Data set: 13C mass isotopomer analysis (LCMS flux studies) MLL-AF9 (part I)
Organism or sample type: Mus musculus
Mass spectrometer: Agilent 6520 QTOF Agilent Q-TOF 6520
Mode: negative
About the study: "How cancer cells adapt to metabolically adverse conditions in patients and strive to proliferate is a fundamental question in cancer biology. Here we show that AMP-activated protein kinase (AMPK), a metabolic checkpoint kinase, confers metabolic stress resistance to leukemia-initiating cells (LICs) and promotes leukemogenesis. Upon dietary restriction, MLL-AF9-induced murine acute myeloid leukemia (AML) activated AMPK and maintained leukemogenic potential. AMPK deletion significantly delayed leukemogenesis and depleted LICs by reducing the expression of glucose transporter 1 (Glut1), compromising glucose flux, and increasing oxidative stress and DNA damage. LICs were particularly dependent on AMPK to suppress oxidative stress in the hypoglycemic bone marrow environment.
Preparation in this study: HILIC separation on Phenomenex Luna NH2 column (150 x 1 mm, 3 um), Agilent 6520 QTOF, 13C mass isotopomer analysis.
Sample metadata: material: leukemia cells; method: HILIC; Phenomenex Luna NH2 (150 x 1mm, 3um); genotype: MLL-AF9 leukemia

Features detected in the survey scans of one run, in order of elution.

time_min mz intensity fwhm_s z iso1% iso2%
19.88 458.220 1.4e3 71 - - -
19.88 422.107 1.3e3 25 - - -
19.88 389.121 1.3e3 57 - - -
19.88 143.107 1.3e3 46 - - -
19.96 255.230 1.6e3 7 - - -
20.00 283.262 1.4e3 20 - - -
20.01 283.264 1.2e3 28 - - -
20.03 289.096 1.2e3 15 - - -
20.05 672.221 1.6e3 303 - - -
20.08 261.055 1.6e3 30 - - -
20.08 317.100 1.3e3 6 - - -
20.08 234.925 1.3e3 12 - - -
20.13 362.894 1.3e3 56 - - -
20.15 192.957 1.6e3 130 - - -
20.18 119.034 2.4e3 51 - - -
20.23 270.936 1.2e3 14 - - -
20.25 325.030 1.9e3 57 - - -
20.25 195.811 1.2e3 8 - - -
20.26 315.903 1.2e3 50 - - -
20.28 488.271 1.6e3 29 - - -
20.30 422.106 1.4e3 36 - - -
20.33 288.066 1.3e3 52 - - -
20.36 195.030 1.5e3 27 - - -
20.36 423.093 1.5e3 90 - - -
20.36 289.092 1.2e3 46 - - -
20.38 195.808 1.4e3 43 - - -
20.38 471.256 1.2e3 39 - - -
20.40 329.091 1.7e3 49 - - -
20.45 513.293 2.3e3 16 - - -
20.48 119.034 1.9e3 48 - - -
20.48 325.034 1.8e3 7 - - -
20.51 173.957 1.9e3 124 - - -
20.53 333.914 1.5e3 107 - - -
20.53 276.047 1.2e3 35 - - -
20.55 141.016 1.2e3 64 - - -
20.56 439.874 1.4e3 79 - - -
20.56 278.926 1.3e3 9 - - -
20.61 261.055 1.3e3 14 - - -
20.63 311.910 2.8e3 121 - - -
20.63 160.840 2.4e3 139 - - -
20.63 197.806 1.5e3 74 - - -
20.65 255.231 2.0e3 76 - - -
20.66 486.248 1.6e3 73 - - -
20.68 434.892 2.2e3 63 - - -
20.68 388.130 2.1e3 65 - - -
20.70 347.088 1.4e3 42 - - -
20.71 330.080 1.6e3 65 - - -
20.75 198.953 2.6e3 120 - - -
20.75 358.155 1.3e3 48 - - -
20.75 422.105 1.2e3 16 - - -
20.83 513.295 1.9e3 38 - - -
20.83 162.839 1.8e3 16 - - -
20.83 277.930 1.4e3 59 - - -
20.83 261.056 1.3e3 36 - - -
20.83 195.810 1.2e3 30 - - -
20.85 337.898 1.7e3 44 - - -
20.85 617.239 1.4e3 115 - - -
20.85 517.263 1.2e3 7 - - -
20.86 439.872 1.5e3 15 - - -
20.86 362.893 1.3e3 41 - - -
20.88 333.918 1.5e3 16 - - -
20.88 283.263 1.4e3 25 - - -
20.88 278.929 1.3e3 20 - - -
20.90 331.918 4.5e3 133 - - -
20.90 488.270 1.2e3 49 - - -
20.91 345.090 2.3e3 41 - - -
20.96 515.281 1.7e3 46 - - -
20.96 234.922 1.7e3 54 - - -
20.96 235.180 1.2e3 34 - - -
21.01 470.254 2.4e3 70 - - -
21.01 195.032 1.5e3 45 - - -
21.01 396.863 1.2e3 64 - - -
21.03 307.079 1.4e3 37 - - -
21.06 335.899 1.8e3 13 - - -
21.06 472.245 1.5e3 10 1 44 -
21.10 275.934 2.1e3 125 - - -
21.11 997.013 1.5e3 7 - - -
21.13 381.905 1.6e3 54 - - -
21.13 436.888 1.3e3 41 - - -
21.15 379.907 2.6e3 113 - - -
21.15 318.887 1.7e3 114 - - -
21.16 198.954 2.5e3 5 - - -
21.16 255.229 1.7e3 10 - - -
21.18 347.088 1.3e3 32 - - -
21.21 486.247 1.2e3 71 - - -
21.25 234.921 1.6e3 18 - - -
21.26 331.095 1.3e3 19 - - -
21.38 275.933 1.9e3 32 - - -
21.38 278.926 1.3e3 24 - - -
21.45 362.893 1.5e3 51 - - -
21.45 283.263 1.5e3 17 - - -
21.45 318.883 1.2e3 11 - - -
21.48 345.085 1.9e3 4 - - -
21.48 195.810 1.4e3 34 - - -
21.50 315.904 1.2e3 49 - - -
21.51 997.013 1.4e3 19 - - -
21.51 261.915 1.2e3 11 - - -
21.51 307.078 1.2e3 53 - - -
21.53 379.907 3.0e3 211 - - -
21.58 345.088 1.8e3 27 - - -
21.58 635.245 1.3e3 12 - - -
21.66 439.874 2.0e3 73 - - -
21.66 331.093 1.5e3 34 - - -
21.68 513.293 1.4e3 86 - - -
21.70 333.914 1.6e3 104 - - -
21.70 261.919 1.4e3 12 - - -
21.73 119.033 2.1e3 58 - - -
21.73 162.836 1.7e3 9 - - -
21.73 635.247 1.5e3 58 - - -
21.73 489.270 1.4e3 30 - - -
21.75 173.958 2.3e3 12 - - -
21.76 197.806 1.6e3 79 - - -
21.81 162.839 1.8e3 11 - - -
21.88 148.861 2.1e3 289 - - -
21.90 515.281 1.3e3 76 - - -
21.90 278.927 1.3e3 20 - - -
21.95 381.905 2.1e3 40 - - -
21.96 331.917 4.6e3 317 - - -
21.96 119.032 1.9e3 13 - - -
21.96 195.031 1.3e3 33 - - -
21.98 329.920 4.8e3 383 - - -
22.00 335.901 2.2e3 81 - - -
22.00 484.878 1.8e3 164 - - -
22.01 333.911 1.4e3 8 - - -
22.03 345.088 1.3e3 67 - - -
22.05 434.891 2.4e3 170 - - -
22.05 192.955 1.4e3 7 - - -
22.11 234.923 2.1e3 37 - - -
22.11 489.272 1.4e3 64 - - -
22.11 261.056 1.3e3 62 - - -
22.15 442.868 1.3e3 89 - - -
22.16 275.933 2.1e3 208 - - -
22.16 255.230 1.9e3 83 - - -
22.18 472.246 1.2e3 27 - - -
22.20 313.906 3.6e3 422 - - -
22.21 278.927 1.3e3 13 - - -
22.21 382.901 1.2e3 25 - - -
22.23 196.901 2.0e3 402 - - -
22.26 248.970 2.5e3 61 - - -
22.26 286.910 2.3e3 81 - - -
22.26 249.034 1.8e3 26 - - -
22.26 134.892 1.6e3 85 - - -
22.26 263.003 1.4e3 117 - - -
22.28 436.887 1.3e3 156 - - -
22.30 483.881 1.3e3 120 - - -
22.31 439.873 2.7e3 261 - - -
22.31 956.976 1.2e3 200 - - -
22.35 214.912 2.5e3 59 - - -
22.35 283.262 1.4e3 77 - - -
22.36 157.120 1.5e3 18 - - -
22.40 155.944 1.5e3 79 - - -
22.43 134.894 1.7e3 25 - - -
22.45 214.913 2.8e3 10 - - -
22.45 192.956 1.5e3 162 - - -
22.46 249.036 1.6e3 13 - - -
22.48 174.956 2.5e3 16 - - -
22.48 195.808 1.3e3 123 - - -
22.50 261.919 1.3e3 21 - - -
22.50 544.844 1.2e3 164 - - -
22.60 442.872 1.2e3 14 - - -
22.63 433.893 1.2e3 157 - - -
22.65 362.892 1.6e3 137 - - -
22.73 487.282 1.6e3 9 - - -
22.81 381.904 1.8e3 82 - - -
22.83 198.952 3.4e3 313 - - -
22.86 277.930 1.7e3 123 - - -
22.88 635.247 1.2e3 25 - - -
22.90 318.886 2.0e3 182 - - -
22.93 470.250 1.2e3 7 - - -
23.00 997.015 1.5e3 6 - - -
23.00 329.090 1.3e3 182 - - -
23.01 263.007 1.3e3 8 - - -
23.05 311.909 3.4e3 340 - - -
23.10 487.279 1.6e3 92 - - -
23.10 156.943 1.2e3 48 - - -
23.15 197.805 1.5e3 199 - - -
23.26 441.869 1.8e3 224 - - -
23.30 263.003 1.6e3 78 - - -
23.38 292.887 1.6e3 6 - - -
23.43 248.970 1.8e3 47 - - -
23.45 214.912 2.8e3 236 - - -
23.51 288.908 1.4e3 74 - - -
23.56 442.868 1.3e3 223 - - -
23.63 249.032 1.2e3 8 - - -
23.70 381.901 1.3e3 10 - - -
23.76 277.929 1.4e3 99 - - -
23.78 275.929 1.6e3 9 - - -
23.78 618.232 1.3e3 57 - - -
23.80 981.024 2.3e3 10 - - -
23.85 174.953 3.1e3 217 - - -
23.86 333.914 1.4e3 95 - - -
23.91 434.891 1.7e3 90 - - -
23.96 618.232 1.3e3 143 1 36 -
24.00 255.230 1.7e3 219 - - -
24.00 248.973 1.3e3 7 - - -
24.03 195.031 1.2e3 65 - - -
24.16 381.904 1.4e3 105 - - -
24.23 234.921 2.5e3 163 - - -
24.25 283.262 1.3e3 48 - - -
24.28 248.970 1.5e3 53 - - -
24.41 115.074 1.4e3 10 - - -
24.41 315.903 1.3e3 31 - - -
24.45 997.010 1.3e3 17 - - -
24.45 310.899 1.3e3 19 - - -
24.48 503.273 1.5e3 32 - - -
24.51 283.260 1.7e3 33 - - -
24.60 263.004 1.4e3 25 - - -
24.60 318.887 1.3e3 23 - - -
24.63 396.862 2.2e3 263 - - -
24.63 197.803 1.2e3 11 - - -
24.68 292.889 1.9e3 92 - - -
24.75 249.035 1.5e3 136 - - -
24.76 318.885 1.7e3 102 - - -
24.81 288.908 1.4e3 29 - - -
24.83 207.066 2.0e3 161 - - -
24.91 329.090 1.3e3 60 - - -
24.98 288.907 1.6e3 39 - - -
25.01 263.005 1.5e3 20 - - -
25.08 518.847 1.3e3 144 - - -
25.15 174.952 2.6e3 25 - - -
25.18 805.987 3.6e3 4 - - -
25.18 119.034 2.9e3 124 - - -
25.18 981.019 2.4e3 1075 - - -
25.20 441.870 1.6e3 73 - - -
25.20 503.272 1.4e3 50 - - -
25.30 248.969 1.4e3 72 - - -
25.30 487.279 1.3e3 68 - - -
25.33 156.943 1.5e3 125 - - -
25.50 209.931 1.4e3 161 - - -
25.53 214.910 2.1e3 10 - - -
25.55 318.888 1.4e3 9 - - -
25.56 275.933 1.6e3 84 - - -
25.58 195.808 1.2e3 59 - - -
25.61 388.128 1.2e3 81 - - -
25.66 263.005 1.3e3 13 - - -
25.76 805.982 3.5e3 6 1 13 -
25.88 636.242 1.2e3 41 - - -
25.93 338.894 2.3e3 253 - - -
26.11 337.896 3.3e3 296 - - -
26.11 441.872 1.5e3 44 - - -
26.13 335.900 3.1e3 261 - - -
26.18 422.104 1.2e3 20 - - -
26.20 233.922 2.9e3 65 - - -
26.20 263.006 1.7e3 19 - - -
26.20 329.091 1.6e3 38 - - -
26.21 286.909 3.6e3 184 1 14 -
26.21 388.129 1.2e3 35 - - -
26.23 997.018 2.0e3 4 - - -
26.23 509.176 1.4e3 15 - - -
26.25 422.109 1.4e3 20 - - -
26.25 331.098 1.3e3 43 - - -
26.28 234.921 2.5e3 107 - - -
26.28 288.907 1.8e3 24 - - -
26.30 423.094 1.6e3 41 - - -
26.33 174.954 3.5e3 120 - - -
26.33 310.900 1.6e3 24 - - -
26.35 156.944 1.6e3 37 - - -
26.35 466.134 1.5e3 6 - - -
26.36 292.889 3.0e3 50 1 22 21
26.36 155.945 2.0e3 179 - - -
26.36 548.192 1.3e3 6 - - -
26.36 607.233 1.2e3 8 - - -
26.38 437.105 1.3e3 13 - - -
26.38 500.250 1.3e3 8 - - -
26.40 550.200 1.4e3 7 - - -
26.40 639.287 1.3e3 7 - - -
26.41 527.277 2.4e3 62 - - -
26.41 591.235 1.4e3 8 - - -
26.43 173.955 3.6e3 270 - - -
26.43 693.341 2.1e3 5 - - -
26.43 530.278 1.4e3 12 - - -
26.45 249.035 2.1e3 38 - - -
26.46 680.317 2.9e3 17 - - -
26.46 703.336 2.8e3 10 - - -
26.46 162.837 2.6e3 66 - - -
26.46 721.338 2.3e3 9 1 63 -
26.46 621.281 2.1e3 7 1 63 57
26.46 719.350 1.8e3 18 1 67 -
26.46 534.213 1.3e3 18 - - -
26.46 735.359 1.3e3 28 - - -
26.46 651.330 1.3e3 26 - - -
26.48 707.355 3.2e3 30 - - -
26.48 662.310 2.6e3 9 - - -
26.48 160.840 2.6e3 78 - - -
26.48 678.309 2.4e3 11 - - -
26.48 679.330 1.9e3 11 - - -
26.48 517.262 1.9e3 13 - - -
26.48 737.351 1.8e3 15 - - -
26.48 717.350 1.5e3 17 - - -
26.48 883.423 1.2e3 16 1 64 -
26.48 638.297 1.2e3 12 - - -
26.50 705.344 3.1e3 17 1 56 -
26.50 268.154 2.8e3 6 - - -
26.50 709.351 2.7e3 34 - - -
26.50 682.321 1.9e3 26 - - -
26.50 648.309 1.7e3 11 - - -
26.50 304.131 1.6e3 5 - - -
26.50 683.330 1.6e3 41 - - -
26.50 840.388 1.5e3 8 - - -
26.51 723.358 2.3e3 18 - - -
26.51 693.337 2.2e3 24 1 68 85
26.51 725.350 2.0e3 23 - - -
26.51 736.352 2.0e3 7 - - -
26.51 648.299 1.9e3 18 - - -
26.51 708.348 1.9e3 9 - - -
26.51 738.348 1.8e3 14 - - -
26.51 812.393 1.6e3 12 - - -
26.51 874.395 1.6e3 13 - - -
26.51 676.328 1.5e3 22 - - -
26.51 621.293 1.5e3 11 - - -
26.51 199.804 1.5e3 37 - - -
26.51 796.379 1.3e3 19 - - -
26.51 794.378 1.3e3 15 - - -
26.51 698.330 1.3e3 10 - - -
26.51 779.396 1.2e3 13 - - -
26.51 722.348 1.2e3 7 - - -
26.53 739.355 2.1e3 32 1 70 77
26.53 711.339 2.0e3 30 - - -
26.53 692.336 1.8e3 17 - - -
26.53 857.412 1.7e3 21 - - -
26.53 769.366 1.7e3 25 1 73 -
26.53 724.349 1.5e3 19 - - -
26.53 696.328 1.5e3 18 - - -
26.53 331.103 1.4e3 10 - - -
26.53 519.262 1.4e3 19 - - -
26.53 781.379 1.4e3 21 - - -
26.53 797.377 1.3e3 12 1 80 -
26.53 548.126 1.3e3 8 - - -
26.53 795.387 1.3e3 17 - - -
26.53 783.389 1.2e3 25 - - -
26.53 765.382 1.2e3 5 - - -
26.55 662.320 2.6e3 12 - - -
26.55 710.340 2.3e3 23 - - -
26.55 855.428 2.2e3 20 - - -
26.55 677.338 2.0e3 24 - - -
26.55 727.344 1.6e3 14 - - -
26.55 650.302 1.6e3 35 - - -
26.55 550.125 1.4e3 7 - - -
26.55 794.387 1.2e3 9 - - -
26.55 726.344 1.2e3 15 - - -
26.55 853.422 1.2e3 20 1 78 -
26.55 814.386 1.2e3 31 - - -
26.55 720.356 1.2e3 8 - - -
26.56 293.175 4.8e3 7 - - -
26.56 663.340 3.2e3 14 - - -
26.56 681.338 2.1e3 49 - - -
26.56 675.340 1.8e3 37 - - -
26.56 329.150 1.7e3 4 - - -
26.56 712.333 1.7e3 18 - - -
26.56 767.369 1.5e3 17 1 73 -
26.56 460.229 1.4e3 22 - - -
26.56 899.428 1.3e3 11 - - -
26.56 811.402 1.2e3 10 - - -
26.56 445.226 1.2e3 7 - - -
26.58 947.436 1.8e3 23 - - -
26.58 634.261 1.7e3 38 - - -
26.58 676.336 1.6e3 10 - - -
26.58 504.268 1.5e3 21 - - -
26.58 618.322 1.4e3 15 - - -
26.58 771.372 1.4e3 26 - - -
26.58 729.349 1.4e3 25 - - -
26.58 871.432 1.3e3 6 - - -
26.58 841.416 1.2e3 8 - - -
26.58 616.235 1.2e3 7 - - -
26.60 837.424 3.0e3 24 1 55 67
26.60 691.346 2.8e3 38 - - -
26.60 713.337 1.7e3 41 - - -
26.60 171.137 1.4e3 37 - - -
26.60 756.369 1.3e3 44 - - -
26.60 965.430 1.2e3 16 - - -
26.61 891.411 1.4e3 24 1 74 -
26.61 831.374 1.4e3 18 - - -
26.61 647.339 1.3e3 38 - - -
26.61 907.409 1.3e3 34 - - -
26.63 753.375 2.8e3 35 1 55 90
26.63 698.340 1.6e3 14 - - -
26.63 500.263 1.3e3 13 - - -
26.63 948.434 1.2e3 26 - - -
26.63 637.331 1.2e3 21 - - -
26.63 903.422 1.2e3 38 1 87 -
26.65 697.344 2.8e3 43 1 51 -
26.65 873.409 2.1e3 30 - - -
26.65 690.349 1.8e3 34 - - -
26.65 845.399 1.3e3 29 - - -
26.66 635.351 2.0e3 38 - - -
26.66 415.177 1.7e3 15 - - -
26.66 791.355 1.5e3 29 - - -
26.66 514.289 1.4e3 8 - - -
26.66 930.433 1.4e3 23 - - -
26.66 648.310 1.3e3 10 - - -
26.66 419.200 1.2e3 25 - - -
26.68 515.280 4.3e3 41 1 43 -
26.68 661.369 3.1e3 47 - - -
26.68 195.809 2.4e3 60 - - -
26.68 505.270 2.4e3 52 - - -
26.68 330.975 2.1e3 5 - - -
26.68 255.231 1.9e3 24 - - -
26.68 445.232 1.5e3 4 - - -
26.68 474.229 1.4e3 25 - - -
26.68 692.347 1.4e3 24 - - -
